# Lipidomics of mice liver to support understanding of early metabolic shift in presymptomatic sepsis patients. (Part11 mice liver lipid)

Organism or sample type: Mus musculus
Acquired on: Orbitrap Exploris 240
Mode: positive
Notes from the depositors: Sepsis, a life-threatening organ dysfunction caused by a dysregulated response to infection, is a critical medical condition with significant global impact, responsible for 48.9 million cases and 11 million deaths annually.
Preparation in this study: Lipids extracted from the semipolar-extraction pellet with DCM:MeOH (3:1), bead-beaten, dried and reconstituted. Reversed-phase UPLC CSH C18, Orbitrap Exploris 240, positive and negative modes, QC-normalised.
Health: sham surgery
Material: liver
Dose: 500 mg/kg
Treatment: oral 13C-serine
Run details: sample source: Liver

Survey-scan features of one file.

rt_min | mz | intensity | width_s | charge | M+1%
12.08 | 782.569 | 1.1e6 | 13 | 1 | 51
12.09 | 984.237 | 7.1e5 | 12 | 1 | 99
12.09 | 773.625 | 3.8e5 | 17 | - | -
12.09 | 778.576 | 2.3e5 | 14 | - | -
12.10 | 1041.299 | 1.6e5 | 10 | - | -
12.11 | 1013.269 | 3.1e5 | 11 | - | -
12.11 | 1012.268 | 3.0e5 | 12 | - | -
12.11 | 301.216 | 2.5e5 | 11 | 1 | 21
12.15 | 908.238 | 3.0e5 | 11 | 1 | 80
12.18 | 764.608 | 2.6e5 | 15 | - | -
12.21 | 1044.203 | 4.1e5 | 13 | 1 | 87
12.23 | 741.266 | 2.0e5 | 10 | 1 | 70
12.24 | 740.265 | 2.5e5 | 11 | - | -
12.25 | 566.514 | 6.5e5 | 11 | 1 | 38
12.26 | 571.470 | 3.2e5 | 11 | - | -
12.26 | 549.488 | 2.8e5 | 11 | 1 | 42
12.26 | 523.451 | 2.8e5 | 12 | - | -
12.28 | 594.546 | 3.7e5 | 10 | 1 | 47
12.28 | 622.577 | 3.4e5 | 11 | 1 | 37
12.28 | 646.577 | 1.5e5 | 11 | 1 | 41
12.29 | 610.221 | 2.4e5 | 13 | 1 | 52
12.29 | 608.562 | 1.5e5 | 10 | - | -
12.30 | 587.444 | 1.6e5 | 11 | - | -
12.46 | 541.460 | 1.7e5 | 17 | - | -
12.47 | 634.540 | 1.4e5 | 16 | 1 | 60
12.48 | 728.560 | 3.3e5 | 12 | 1 | 52
12.50 | 595.470 | 3.9e5 | 11 | 1 | 44
12.50 | 921.331 | 3.7e5 | 11 | 1 | 81
12.51 | 813.675 | 2.7e5 | 14 | 1 | 25
12.51 | 668.262 | 1.9e5 | 11 | 1 | 64
12.53 | 920.330 | 4.2e5 | 11 | - | -
12.53 | 933.323 | 1.5e5 | 9 | 1 | 93
12.54 | 949.362 | 3.3e5 | 13 | - | -
12.55 | 812.672 | 9.0e5 | 13 | - | -
12.55 | 810.599 | 5.6e5 | 20 | - | -
12.55 | 758.570 | 3.0e5 | 15 | 1 | 63
12.55 | 754.576 | 1.8e5 | 13 | 1 | 56
12.55 | 1046.202 | 1.7e5 | 11 | - | -
12.56 | 948.361 | 3.3e5 | 13 | - | -
12.57 | 950.360 | 2.7e5 | 13 | 1 | 61
12.57 | 220.935 | 1.6e5 | 153 | - | -
12.58 | 785.653 | 2.8e5 | 15 | 1 | 56
12.59 | 826.632 | 1.4e5 | 16 | - | -
12.63 | 964.301 | 2.2e5 | 11 | - | -
12.64 | 908.238 | 9.4e5 | 11 | 1 | 92
12.64 | 966.301 | 2.1e5 | 11 | 1 | 59
12.65 | 540.451 | 2.2e5 | 24 | - | -
12.68 | 965.302 | 1.9e5 | 11 | - | -
12.72 | 665.511 | 5.8e5 | 13 | - | -
12.72 | 688.587 | 2.5e5 | 12 | 1 | 51
12.73 | 660.556 | 8.8e5 | 13 | 1 | 46
12.73 | 682.488 | 2.0e5 | 14 | - | -
12.73 | 1044.297 | 1.9e5 | 11 | 1 | 44
12.74 | 1040.299 | 6.0e5 | 13 | 1 | 91
12.76 | 1012.268 | 5.3e5 | 11 | - | -
12.76 | 681.485 | 5.2e5 | 17 | - | -
12.76 | 666.514 | 3.0e5 | 12 | 1 | 27
12.76 | 1043.299 | 3.0e5 | 13 | - | -
12.77 | 989.242 | 1.8e5 | 13 | - | -
12.78 | 796.585 | 7.7e5 | 13 | 1 | 54
12.79 | 718.295 | 5.1e5 | 12 | 1 | 30
12.90 | 588.533 | 3.3e5 | 13 | 1 | 44
12.90 | 639.640 | 1.9e5 | 12 | - | -
12.91 | 566.551 | 5.9e5 | 13 | 1 | 43
12.91 | 548.540 | 3.4e5 | 13 | - | -
12.96 | 838.632 | 7.9e5 | 18 | 1 | 60
13.02 | 1007.166 | 1.9e5 | 8 | 1 | 53
13.04 | 1026.282 | 2.2e5 | 7 | 1 | 86
13.04 | 1006.167 | 1.8e5 | 9 | - | -
13.04 | 989.189 | 1.4e5 | 6 | 1 | 92
13.05 | 1012.268 | 6.8e5 | 7 | 1 | 92
13.05 | 1005.167 | 1.6e5 | 9 | - | -
13.05 | 301.216 | 1.5e5 | 9 | - | -
13.06 | 986.236 | 1.4e6 | 9 | 1 | 60
13.06 | 730.575 | 2.5e5 | 9 | 1 | 46
13.06 | 1073.235 | 1.6e5 | 6 | - | -
13.07 | 1028.283 | 2.0e5 | 7 | 1 | 63
13.08 | 908.237 | 2.4e5 | 7 | - | -
13.08 | 910.237 | 2.3e5 | 6 | - | -
13.08 | 1072.233 | 1.4e5 | 6 | - | -
13.11 | 631.470 | 9.7e5 | 5 | 1 | 50
13.11 | 638.572 | 4.4e5 | 5 | 1 | 46
13.11 | 1204.777 | 4.4e5 | 5 | 1 | 68
13.11 | 660.490 | 1.7e5 | 7 | - | -
13.11 | 396.332 | 1.5e5 | 7 | - | -
13.11 | 658.511 | 1.4e5 | 9 | - | -
13.12 | 652.588 | 2.9e5 | 5 | - | -
13.12 | 1136.252 | 2.8e5 | 6 | 1 | 60
13.12 | 1134.254 | 2.5e5 | 5 | - | -
13.12 | 781.698 | 2.0e5 | 3 | - | -
13.12 | 1187.749 | 1.9e5 | 5 | - | -
13.12 | 769.064 | 1.7e5 | 5 | - | -
13.12 | 558.422 | 1.7e5 | 10 | - | -
13.12 | 716.438 | 1.6e5 | 11 | - | -
13.12 | 878.644 | 1.5e5 | 3 | - | -
13.12 | 514.395 | 1.5e5 | 12 | - | -
13.13 | 600.468 | 1.7e5 | 7 | - | -
13.13 | 835.260 | 1.7e5 | 4 | 1 | 70
13.14 | 759.227 | 8.6e5 | 8 | 1 | 66
13.14 | 371.240 | 4.5e5 | 7 | - | -
